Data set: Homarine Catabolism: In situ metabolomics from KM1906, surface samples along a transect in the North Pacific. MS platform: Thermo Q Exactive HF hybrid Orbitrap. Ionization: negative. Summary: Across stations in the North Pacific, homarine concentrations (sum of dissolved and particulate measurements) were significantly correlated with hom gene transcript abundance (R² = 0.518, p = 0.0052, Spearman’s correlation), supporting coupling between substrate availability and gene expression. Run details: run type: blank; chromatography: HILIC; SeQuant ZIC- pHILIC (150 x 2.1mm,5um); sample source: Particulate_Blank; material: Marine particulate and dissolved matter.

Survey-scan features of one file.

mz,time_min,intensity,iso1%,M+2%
91.980,1.15,8.2e4,-,-
102.055,1.16,1.8e5,-,-
65.013,1.16,1.1e5,-,-
471.943,1.18,9.1e4,-,-
82.029,1.19,1.4e5,-,-
128.034,1.19,1.1e5,-,-
215.082,1.19,1.0e5,-,-
114.019,1.19,8.3e4,-,-
74.993,1.21,2.9e5,-,-
109.040,1.21,2.8e5,-,-
107.035,1.21,2.1e5,-,-
82.040,1.21,2.0e5,-,-
91.029,1.21,2.0e5,-,-
92.024,1.21,1.7e5,-,-
212.133,1.21,1.6e5,-,-
132.056,1.21,1.4e5,-,-
68.013,1.21,1.1e5,-,-
337.331,1.21,8.9e4,-,-
81.045,1.21,8.2e4,-,-
206.163,1.22,1.2e5,-,-
94.931,1.22,8.6e4,-,-
283.630,1.22,7.5e4,-,-
95.028,1.24,7.5e4,-,-
265.157,1.24,6.5e4,-,-
158.126,1.24,5.2e4,-,-
101.023,1.25,8.8e4,-,-
326.188,1.25,6.3e4,-,-
63.961,1.27,8.5e4,-,-
111.936,1.27,8.0e4,-,-
63.991,1.27,4.8e4,-,-
124.023,1.27,4.6e4,-,-
172.007,1.30,5.8e4,-,-
239.140,1.31,1.6e5,-,-
134.972,1.31,8.6e4,-,-
165.019,1.31,7.8e4,-,-
114.019,1.31,6.2e4,-,-
336.328,1.33,3.0e5,-,-
77.968,1.33,2.7e5,-,-
61.001,1.33,2.0e5,-,-
65.997,1.35,1.0e5,-,-
241.218,1.35,8.0e4,-,-
312.172,1.35,7.4e4,-,-
72.992,1.35,7.3e4,-,-
224.038,1.35,5.0e4,-,-
435.958,1.36,9.6e4,-,-
146.024,1.38,7.6e4,-,-
317.140,1.39,2.0e5,-,-
123.901,1.39,6.0e4,-,-
61.036,1.41,7.5e4,-,-
134.035,1.42,8.9e4,-,-
112.985,1.42,5.9e4,-,-
122.967,1.44,4.5e4,-,-
144.964,1.45,8.5e4,-,-
114.019,1.45,5.5e4,-,-
123.956,1.45,4.8e4,-,-
241.145,1.47,1.7e5,-,-
277.181,1.47,1.7e5,-,-
277.145,1.47,1.5e5,-,-
195.139,1.47,1.2e5,-,-
236.096,1.47,8.2e4,-,-
123.055,1.47,7.1e4,-,-
156.943,1.47,6.2e4,-,-
292.192,1.48,8.3e4,-,-
215.082,1.48,5.5e4,-,-
221.155,1.50,1.6e5,-,-
249.150,1.51,1.6e5,-,-
197.154,1.51,1.2e5,-,-
269.140,1.51,9.4e4,-,-
207.139,1.51,6.7e4,-,-
236.105,1.51,6.7e4,-,-
88.003,1.51,4.9e4,-,-
185.154,1.53,3.1e5,-,-
201.149,1.53,1.5e5,-,-
213.150,1.53,9.6e4,-,-
276.932,1.53,7.9e4,-,-
339.904,1.53,5.5e4,-,-
215.165,1.54,9.1e4,-,-
187.133,1.56,2.9e5,-,-
253.145,1.56,1.8e5,-,-
229.145,1.56,9.6e4,-,-
305.082,1.56,4.9e4,-,-
209.154,1.58,1.5e5,-,-
227.097,1.58,1.1e5,-,-
123.901,1.58,6.1e4,-,-
146.024,1.59,8.9e4,-,-
183.139,1.59,7.8e4,-,-
151.039,1.59,7.7e4,-,-
235.122,1.61,2.8e5,-,-
211.134,1.61,1.1e5,-,-
114.935,1.62,1.7e5,-,-
265.158,1.62,6.5e4,-,-
269.249,1.64,8.1e4,-,-
177.092,1.65,1.6e5,-,-
172.007,1.65,9.5e4,-,-
201.113,1.67,1.3e5,-,-
199.134,1.67,1.1e5,-,-
169.123,1.67,8.7e4,-,-
227.129,1.67,8.2e4,-,-
414.876,1.68,5.5e4,-,-
159.102,1.70,2.9e5,-,-
